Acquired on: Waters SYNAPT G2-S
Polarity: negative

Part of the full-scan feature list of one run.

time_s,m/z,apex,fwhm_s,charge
710,691.516,9.3e2,8,-
710,960.607,6.0e2,30,-
710,840.457,5.7e2,11,-
710,889.454,5.6e2,9,-
710,689.567,4.5e2,17,-
710,771.574,4.1e2,10,-
710,729.554,4.0e2,16,-
710,747.479,3.1e2,13,-
710,528.309,3.0e2,12,-
711,497.293,1.3e3,11,1
711,815.503,8.2e2,15,-
711,590.474,8.2e2,8,-
711,638.571,6.6e2,18,-
711,679.459,5.6e2,12,-
711,351.364,3.5e2,9,-
711,675.552,3.2e2,13,-
711,796.569,2.5e2,6,-
711,805.548,2.2e2,9,-
712,752.515,5.9e2,29,-
712,553.466,5.1e2,8,-
712,791.461,3.1e2,15,-
712,831.586,2.8e2,13,-
712,715.588,2.5e2,9,-
713,678.482,6.7e2,13,-
713,858.529,6.0e2,11,-
713,766.508,5.9e2,6,-
713,664.486,3.4e2,13,-
713,860.587,3.3e2,7,-
713,653.592,3.0e2,23,-
713,823.426,3.0e2,13,-
713,698.595,2.9e2,9,-
713,766.487,2.4e2,13,-
714,785.521,5.6e2,8,-
714,813.538,5.2e2,12,-
714,670.507,4.6e2,26,-
714,794.574,4.4e2,14,-
714,736.502,4.1e2,8,-
714,777.549,3.8e2,12,-
714,737.487,3.8e2,10,-
714,819.535,2.8e2,10,-
714,697.479,2.5e2,13,-
716,741.419,1.0e3,8,-
716,600.520,6.2e2,7,-
716,812.559,5.0e2,7,-
716,750.535,3.6e2,9,-
716,674.485,3.2e2,9,-
716,747.564,3.1e2,9,-
716,782.501,2.8e2,21,-
716,277.147,2.6e2,6,-
716,479.324,2.2e2,7,-
717,652.588,7.8e2,21,-
717,688.565,6.4e2,18,-
717,654.441,5.7e2,11,1
717,771.527,5.6e2,8,-
717,783.526,4.4e2,8,-
717,795.535,4.1e2,9,-
717,706.472,3.4e2,31,-
717,716.585,3.3e2,7,-
717,773.501,3.0e2,6,-
717,502.294,2.8e2,10,-
717,807.553,2.6e2,7,-
718,590.491,1.4e3,6,1
718,674.547,8.4e2,8,-
718,554.514,6.6e2,9,-
718,617.510,6.5e2,5,-
718,816.490,6.4e2,16,-
718,737.427,5.5e2,14,-
718,753.514,4.7e2,26,-
718,840.437,4.3e2,13,-
718,454.268,4.2e2,5,-
718,778.403,2.7e2,10,-
718,321.211,2.4e2,13,-
719,453.268,6.0e2,9,-
719,830.591,4.6e2,8,-
719,823.552,3.8e2,6,-
719,802.522,3.3e2,15,-
719,501.283,3.3e2,7,-
719,467.317,3.2e2,6,-
719,671.459,3.2e2,11,-
719,770.534,3.0e2,9,-
719,799.552,2.9e2,5,-
720,741.504,5.8e2,25,-
720,943.591,3.9e2,14,-
720,695.478,3.3e2,22,-
720,812.524,3.2e2,12,-
720,691.464,3.1e2,13,-
720,702.501,3.0e2,16,-
720,804.547,3.0e2,9,-
720,563.376,2.4e2,9,-
721,704.493,7.7e2,25,-
721,818.569,2.6e2,12,-
721,829.439,2.4e2,6,-
722,813.568,3.8e2,15,-
722,701.477,3.2e2,10,-
722,639.577,2.9e2,7,-
722,341.004,2.7e2,20,-
722,875.466,2.2e2,6,-
723,717.504,5.4e2,15,-
723,838.434,4.3e2,32,-
723,689.474,3.9e2,17,-
